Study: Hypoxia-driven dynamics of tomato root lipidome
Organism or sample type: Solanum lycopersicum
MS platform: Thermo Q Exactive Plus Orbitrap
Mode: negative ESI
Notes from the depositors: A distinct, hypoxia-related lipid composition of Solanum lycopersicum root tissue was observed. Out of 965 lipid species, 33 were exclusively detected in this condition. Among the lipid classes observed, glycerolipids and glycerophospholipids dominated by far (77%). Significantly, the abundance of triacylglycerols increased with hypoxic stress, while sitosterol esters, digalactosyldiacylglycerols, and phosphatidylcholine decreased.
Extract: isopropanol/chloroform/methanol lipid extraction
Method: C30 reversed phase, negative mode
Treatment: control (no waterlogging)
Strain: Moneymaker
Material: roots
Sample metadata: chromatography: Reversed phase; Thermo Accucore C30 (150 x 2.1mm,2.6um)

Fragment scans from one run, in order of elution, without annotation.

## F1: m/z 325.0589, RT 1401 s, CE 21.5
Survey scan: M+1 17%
m/e:
69.9404 76.1108 101.0193 162.0245 163.0323 175.8653 189.0409 224.0258 325.0588
rel. int.:
13 11 12 281 144 16 13 13 1000

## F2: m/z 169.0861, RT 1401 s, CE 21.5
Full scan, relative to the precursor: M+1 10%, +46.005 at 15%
m/e:
71.0485 83.0486 96.8585 97.0641 125.0593 125.0959 126.0994 169.0860
rel. int.:
80 35 32 108 150 1000 51 392

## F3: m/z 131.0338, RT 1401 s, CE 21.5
m/e:
52.9624 85.0644 87.0437 99.9244 113.0230 113.9249 131.0337
rel. int.:
57 200 562 378 78 1000 282

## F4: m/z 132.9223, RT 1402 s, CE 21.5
m/e:
100.9322 115.9194 116.9196 132.9222
rel. int.:
81 1000 48 177

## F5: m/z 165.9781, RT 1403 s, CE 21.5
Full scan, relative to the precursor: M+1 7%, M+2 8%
m/e:
57.9745 134.0057 165.9781
rel. int.:
7 9 1000

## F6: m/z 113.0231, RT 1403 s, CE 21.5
m/e:
68.9943
rel. int.:
1000

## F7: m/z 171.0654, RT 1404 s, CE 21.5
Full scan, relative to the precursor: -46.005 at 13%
m/e:
58.9807 62.0567 62.9174 70.0796 109.0647 127.0751 127.1118 171.0657
rel. int.:
60 53 59 54 101 1000 134 470

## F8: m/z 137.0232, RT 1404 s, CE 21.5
m/e:
53.9630 93.0331 99.8963 108.0203 137.0235
rel. int.:
51 896 50 63 1000

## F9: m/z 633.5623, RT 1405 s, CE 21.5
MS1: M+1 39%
m/e:
71.0512 76.0470 402.1123 496.0065 633.5619
rel. int.:
58 11 11 12 1000

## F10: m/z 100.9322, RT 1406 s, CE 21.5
m/e:
99.9243 100.8989 100.9247 100.9322
rel. int.:
270 6 283 1000

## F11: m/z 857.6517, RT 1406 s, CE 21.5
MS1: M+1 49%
m/e:
70.8905 70.8948 120.0745 241.2159 279.2307 293.3194 727.8628 857.6445
rel. int.:
367 1000 264 356 316 258 287 834

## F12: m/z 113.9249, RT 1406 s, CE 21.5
m/e:
57.0332 59.0488 68.9943 69.9976 97.9299 113.9249
rel. int.:
21 30 523 460 125 1000

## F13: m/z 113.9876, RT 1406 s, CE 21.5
m/e:
59.0486 68.9943 69.9976 97.9301 113.9877
rel. int.:
60 1000 942 207 229

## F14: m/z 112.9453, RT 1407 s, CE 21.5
m/e:
68.9943
rel. int.:
1000

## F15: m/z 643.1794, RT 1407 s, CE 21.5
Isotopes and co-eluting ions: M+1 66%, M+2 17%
m/e:
100.9322 115.9194 158.9745
rel. int.:
237 402 1000

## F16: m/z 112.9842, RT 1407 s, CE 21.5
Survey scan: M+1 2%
m/e:
68.9942 112.9842
rel. int.:
1000 102

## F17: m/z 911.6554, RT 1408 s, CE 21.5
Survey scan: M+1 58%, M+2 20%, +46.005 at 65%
m/e:
147.0556 163.0326 255.2311 279.2335 287.1226 333.1284 389.1541 611.3457 627.1078 645.3953 673.4263 829.8199 883.6608 911.6560
rel. int.:
40 199 12 16 183 33 46 14 14 136 172 12 37 1000

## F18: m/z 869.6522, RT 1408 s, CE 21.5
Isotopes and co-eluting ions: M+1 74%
m/e:
71.0146 84.9097 158.9740 163.0324 333.3929 786.1685
rel. int.:
1000 257 259 368 281 267

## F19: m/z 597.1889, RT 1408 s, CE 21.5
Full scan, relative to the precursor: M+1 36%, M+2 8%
m/e:
100.9321 112.9841 115.9193 158.9745 272.8584
rel. int.:
162 127 456 1000 33

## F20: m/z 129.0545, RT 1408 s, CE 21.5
m/e:
51.9938 53.0152 64.0797 85.0279 99.9241 101.0228 129.0542
rel. int.:
200 173 209 1000 685 610 395

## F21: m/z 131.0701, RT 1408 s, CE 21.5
m/e:
69.0332 85.0645 87.0437 91.8820 99.9241 113.0233 113.9249 131.0700
rel. int.:
61 187 560 69 413 122 1000 490

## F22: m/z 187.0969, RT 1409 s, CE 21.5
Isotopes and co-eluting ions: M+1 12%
m/e:
99.9242 125.0959 126.0993 142.8970 143.1062 143.8978 158.8922 159.8928 169.0862 187.0968
rel. int.:
18 484 32 58 17 80 115 114 25 1000

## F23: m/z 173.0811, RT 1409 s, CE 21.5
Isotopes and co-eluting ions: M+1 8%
m/e:
59.0123 85.9452 99.9246 111.0802 112.0839 115.9197 116.9269 127.1114 129.0907 129.8779 173.0810
rel. int.:
53 21 41 525 21 37 46 31 54 75 1000

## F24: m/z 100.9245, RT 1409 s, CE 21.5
m/e:
57.0329 100.9246
rel. int.:
15 1000

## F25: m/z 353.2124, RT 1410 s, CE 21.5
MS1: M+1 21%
m/e:
60.0093 62.0319 64.4657 65.2981 87.1624 97.2647 97.2707 219.3883 219.4121 353.2122
rel. int.:
18 19 19 18 17 60 40 25 46 1000

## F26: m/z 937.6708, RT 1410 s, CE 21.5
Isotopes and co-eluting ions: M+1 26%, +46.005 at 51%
m/e:
147.0553 163.0325 175.8796 182.2111 219.2374 287.1226 333.1277 389.1537 444.7349 671.4117 673.4259 886.9511 909.6822 937.6710
rel. int.:
53 191 16 14 28 212 34 62 13 123 193 17 31 1000

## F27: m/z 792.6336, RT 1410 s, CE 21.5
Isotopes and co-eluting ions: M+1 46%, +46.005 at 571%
m/e:
68.9942 112.9842
rel. int.:
95 1000

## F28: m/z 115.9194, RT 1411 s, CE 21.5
m/e:
73.0279 99.9244 115.9194
rel. int.:
7 127 1000

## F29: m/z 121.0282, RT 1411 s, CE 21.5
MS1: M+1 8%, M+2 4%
m/e:
83.9784 94.0285 94.9595 121.0282
rel. int.:
23 58 20 1000

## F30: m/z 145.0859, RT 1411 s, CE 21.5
m/e:
83.0488 99.0804 99.9244 100.9322 101.0593 101.9323 115.9194 116.9195 116.9272 145.0859
rel. int.:
175 80 62 410 197 50 1000 114 58 137

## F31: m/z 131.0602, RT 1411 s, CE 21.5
m/e:
50.9630 66.0992 85.0644 87.0436 98.9371 99.9243 113.9249 131.0604
rel. int.:
40 46 102 363 41 61 248 1000

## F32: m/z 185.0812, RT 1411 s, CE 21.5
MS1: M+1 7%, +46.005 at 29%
m/e:
123.0805 125.0962 138.0715 140.8988 141.0546 141.0908 156.8938 185.0816
rel. int.:
89 299 57 203 87 1000 200 583

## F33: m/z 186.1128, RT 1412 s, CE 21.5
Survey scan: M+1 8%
m/e:
125.0959 155.9973 158.8921 169.0857 186.1127
rel. int.:
623 19 21 35 1000

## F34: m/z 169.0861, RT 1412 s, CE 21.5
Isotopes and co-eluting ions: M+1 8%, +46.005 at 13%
m/e:
71.0486 83.8883 97.0643 125.0595 125.0959 169.0860
rel. int.:
80 30 49 91 1000 384

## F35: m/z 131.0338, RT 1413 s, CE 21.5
m/e:
67.0666 69.0331 81.9728 85.0643 87.0437 87.1159 99.9248 113.9247 131.0335
rel. int.:
96 134 101 240 1000 86 87 339 418

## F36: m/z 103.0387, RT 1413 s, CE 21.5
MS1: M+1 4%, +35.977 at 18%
m/e:
57.0331 59.0486 103.0386
rel. int.:
1000 229 300

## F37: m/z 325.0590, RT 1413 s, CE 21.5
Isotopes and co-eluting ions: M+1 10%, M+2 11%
m/e:
64.0429 97.8967 105.1425 122.0862 162.0248 163.0325 240.8229 325.0588
rel. int.:
37 36 32 34 363 175 48 1000

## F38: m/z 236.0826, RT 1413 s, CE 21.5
m/e:
91.9301 103.9186 131.0403 131.0505 143.8486 174.0087 176.0243 178.0400 236.0833
rel. int.:
214 116 74 86 81 205 848 1000 233

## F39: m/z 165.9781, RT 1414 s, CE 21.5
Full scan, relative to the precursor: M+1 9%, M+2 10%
m/e:
122.0601 134.0057 165.9781
rel. int.:
5 8 1000

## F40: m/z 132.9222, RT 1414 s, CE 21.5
m/e:
100.9321 115.9194 116.9195 132.9222
rel. int.:
57 1000 40 200

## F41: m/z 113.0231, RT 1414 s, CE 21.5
m/e:
68.9942
rel. int.:
1000

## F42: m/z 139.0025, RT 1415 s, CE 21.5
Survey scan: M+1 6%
m/e:
111.0071 139.0025
rel. int.:
936 1000

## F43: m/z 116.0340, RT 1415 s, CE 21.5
m/e:
73.0280 98.0231 99.9243 100.9247 116.0332
rel. int.:
173 95 1000 47 42

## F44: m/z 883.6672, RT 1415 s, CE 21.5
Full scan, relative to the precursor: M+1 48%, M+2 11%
m/e:
69.9757 205.2462 662.2474 710.8572 879.8973
rel. int.:
1000 111 111 120 108

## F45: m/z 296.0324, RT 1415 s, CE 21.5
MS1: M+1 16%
m/e:
85.0598 245.8643 296.0321
rel. int.:
44 47 1000

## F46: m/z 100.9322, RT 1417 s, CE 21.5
m/e:
70.8905 100.9322
rel. int.:
188 1000

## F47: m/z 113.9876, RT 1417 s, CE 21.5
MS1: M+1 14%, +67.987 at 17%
m/e:
68.9943 69.9976 70.0282 95.9501 97.9300 113.9876
rel. int.:
1000 868 55 41 67 174

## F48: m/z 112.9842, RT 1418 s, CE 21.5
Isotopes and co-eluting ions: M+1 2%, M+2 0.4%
m/e:
68.9943 112.9843
rel. int.:
1000 100

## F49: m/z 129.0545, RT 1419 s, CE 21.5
m/e:
85.0279 101.0230 129.0542
rel. int.:
1000 487 250

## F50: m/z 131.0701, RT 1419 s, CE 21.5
m/e:
55.9178 71.0666 85.0643 87.0438 113.0231 113.9250 131.0700
rel. int.:
79 423 197 1000 122 228 437

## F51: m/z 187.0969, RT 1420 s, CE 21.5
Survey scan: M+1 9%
m/e:
59.0122 125.0959 126.0992 143.1068 169.0860 187.0968
rel. int.:
16 464 27 18 22 1000

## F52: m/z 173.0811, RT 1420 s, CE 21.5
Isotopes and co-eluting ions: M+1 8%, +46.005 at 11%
m/e:
59.0121 73.9317 85.0592 90.9845 99.9245 100.0178 111.0801 112.0832 129.0547 129.0906 173.0810
rel. int.:
53 18 22 20 21 22 592 21 32 22 1000

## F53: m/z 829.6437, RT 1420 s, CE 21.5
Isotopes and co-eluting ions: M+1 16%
m/e:
71.0961 164.1752 263.0364 279.2330 279.2613 280.2362 280.2643 281.2390 282.2415 367.3594 368.3606 369.3636 370.3679 829.6435
rel. int.:
28 37 33 487 41 657 52 428 115 101 215 146 72 1000

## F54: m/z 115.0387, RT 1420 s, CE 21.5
m/e:
58.9277 67.0145 68.9943 70.8925 71.0487 97.9299 99.9244 107.9988 115.0384
rel. int.:
103 112 840 589 138 207 1000 100 154

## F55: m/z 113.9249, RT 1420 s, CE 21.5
m/e:
57.0332 59.0488 68.0950 68.9942 69.9976 71.0126 97.9300 113.9248
rel. int.:
46 60 43 1000 838 41 54 471

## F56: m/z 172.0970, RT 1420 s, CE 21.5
m/e:
68.9528 111.0803 128.0791 128.1069 145.0346 172.0968
rel. int.:
50 1000 74 76 65 925

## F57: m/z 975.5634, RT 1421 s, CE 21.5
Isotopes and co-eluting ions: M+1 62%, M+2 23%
m/e:
270.9674 271.9824 288.9769 535.2126 564.2991 565.3029 565.4069 579.2030 621.3206 623.3387 639.3354 667.3267 883.5533 975.5496
rel. int.:
87 65 79 145 54 55 77 470 161 298 128 1000 738 101

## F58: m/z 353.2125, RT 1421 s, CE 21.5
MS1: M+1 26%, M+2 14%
m/e:
52.9672 103.0907 156.9483 353.2126
rel. int.:
29 31 30 1000

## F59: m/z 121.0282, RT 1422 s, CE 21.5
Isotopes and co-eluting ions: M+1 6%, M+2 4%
m/e:
50.8625 70.1159 70.1838 94.0281 116.0330 121.0282
rel. int.:
29 27 280 42 33 1000

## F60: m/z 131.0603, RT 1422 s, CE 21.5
m/e:
85.0643 87.0437 99.9242 110.9015 113.9251 131.0601
rel. int.:
107 376 39 32 214 1000

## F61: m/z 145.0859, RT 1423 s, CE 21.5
m/e:
83.0488 99.0803 99.9244 100.9323 101.0594 101.9322 115.9194 116.9193 127.0392 145.0857
rel. int.:
244 147 57 386 288 36 1000 122 43 145

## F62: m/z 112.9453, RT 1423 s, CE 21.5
m/e:
68.9943
rel. int.:
1000

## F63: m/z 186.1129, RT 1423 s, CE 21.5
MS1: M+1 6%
m/e:
125.0959 142.0935 158.8918 169.0862 186.1127
rel. int.:
646 26 20 27 1000

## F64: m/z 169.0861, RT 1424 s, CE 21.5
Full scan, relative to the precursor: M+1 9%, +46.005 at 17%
m/e:
71.0487 83.0491 97.0644 117.8739 125.0593 125.0959 169.0862
rel. int.:
64 36 66 39 103 1000 443

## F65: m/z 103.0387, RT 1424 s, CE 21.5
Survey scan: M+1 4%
m/e:
57.0331 59.0120 59.0487 68.9224 103.0387
rel. int.:
1000 64 128 62 304

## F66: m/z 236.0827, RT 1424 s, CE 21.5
m/e:
91.9300 103.9187 174.0088 176.0244 178.0399 236.0836
rel. int.:
267 178 297 1000 956 261

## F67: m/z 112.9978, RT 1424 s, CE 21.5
m/e:
68.9942
rel. int.:
1000

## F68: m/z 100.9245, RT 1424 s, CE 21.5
m/e:
74.9993 100.9246
rel. int.:
38 1000

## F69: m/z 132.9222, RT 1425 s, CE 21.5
m/e:
100.9321 115.9194 116.9192 132.9222
rel. int.:
64 1000 48 189

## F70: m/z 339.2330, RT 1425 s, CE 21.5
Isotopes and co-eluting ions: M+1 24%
m/e:
163.1116 339.2330
rel. int.:
37 1000

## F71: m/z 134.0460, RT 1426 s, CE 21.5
m/e:
52.9798 53.9967 116.9195 117.9174 134.0460
rel. int.:
59 67 956 180 1000

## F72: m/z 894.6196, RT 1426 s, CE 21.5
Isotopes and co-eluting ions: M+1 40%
m/e:
279.2327 367.3578 504.7230 653.7859 826.6340
rel. int.:
708 230 60 60 1000

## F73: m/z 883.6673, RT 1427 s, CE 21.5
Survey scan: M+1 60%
m/e:
131.1448 144.1165 170.8362 281.2496
rel. int.:
871 820 801 1000

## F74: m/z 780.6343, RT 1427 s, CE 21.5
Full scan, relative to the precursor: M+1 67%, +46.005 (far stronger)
m/e:
68.9942 70.9088 112.9842
rel. int.:
138 45 1000

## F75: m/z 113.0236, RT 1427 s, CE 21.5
m/e:
68.9943
rel. int.:
1000

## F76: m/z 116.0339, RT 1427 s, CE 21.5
m/e:
73.0279 99.9243 100.9245
rel. int.:
55 1000 47

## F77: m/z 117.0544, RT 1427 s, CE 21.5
m/e:
73.0280 99.9243 100.9245
rel. int.:
123 1000 128

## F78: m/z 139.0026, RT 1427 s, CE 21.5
m/e:
55.9073 70.9973 96.9585 111.0072 116.9753 139.0029
rel. int.:
204 1000 315 541 184 743

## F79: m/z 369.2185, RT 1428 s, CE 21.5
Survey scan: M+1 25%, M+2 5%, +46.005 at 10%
m/e:
63.9991 233.1661 295.1818
rel. int.:
81 605 1000

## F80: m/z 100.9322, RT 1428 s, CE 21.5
m/e:
99.9243 100.9033 100.9246 100.9322 100.9652
rel. int.:
361 12 384 1000 7

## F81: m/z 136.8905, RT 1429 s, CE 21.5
m/e:
93.0332 108.9752 118.9289 136.8906
rel. int.:
291 21 20 1000

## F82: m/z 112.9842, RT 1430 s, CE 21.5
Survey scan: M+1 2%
m/e:
68.9943 112.9842
rel. int.:
1000 99

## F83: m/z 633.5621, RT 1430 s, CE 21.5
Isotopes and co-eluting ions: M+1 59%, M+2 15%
m/e:
70.2437 70.3975 608.5241 633.5617
rel. int.:
40 59 6 1000

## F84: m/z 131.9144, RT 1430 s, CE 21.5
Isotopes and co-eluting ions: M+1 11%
m/e:
99.9244 100.9322 115.9194
rel. int.:
69 51 1000

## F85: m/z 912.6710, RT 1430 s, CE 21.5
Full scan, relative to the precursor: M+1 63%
m/e:
279.2330 381.3741 650.4355 866.6336 912.6702
rel. int.:
780 245 52 35 1000

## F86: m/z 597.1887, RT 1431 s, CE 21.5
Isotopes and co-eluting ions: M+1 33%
m/e:
85.9200 100.9322 112.9843 115.9193 157.9356 158.9745 266.9392 303.6882 420.7073 580.7073
rel. int.:
31 191 107 394 31 1000 36 38 33 35

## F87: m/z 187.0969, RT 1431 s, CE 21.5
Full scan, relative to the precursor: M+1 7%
m/e:
70.8903 70.8945 125.0959 126.0990 142.8971 143.0704 143.8977 158.8920 159.8929 169.0860 187.0969
rel. int.:
20 35 461 28 126 17 142 174 229 16 1000

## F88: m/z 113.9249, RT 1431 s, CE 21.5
m/e:
57.0330 59.0487 68.9943 69.9976 97.9298 113.9249
rel. int.:
26 19 600 475 122 1000

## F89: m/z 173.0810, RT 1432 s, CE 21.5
m/e:
59.0123 99.9242 111.0437 111.0802 112.0833 115.9193 116.9272 125.9281 127.1121 129.0543 129.0909 129.8779 173.0810
rel. int.:
49 36 23 610 21 50 52 22 31 46 39 76 1000

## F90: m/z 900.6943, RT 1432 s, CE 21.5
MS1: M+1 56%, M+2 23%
m/e:
83.0123 100.0390 101.0229 119.0339 142.0496 160.0610 163.0314 255.2330 269.2487 279.2333 297.2436 616.4592 840.6445 854.6874
rel. int.:
46 657 56 56 123 44 43 1000 721 92 548 48 60 177

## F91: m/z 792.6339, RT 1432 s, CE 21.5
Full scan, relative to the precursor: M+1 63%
m/e:
68.9943 112.9843
rel. int.:
120 1000
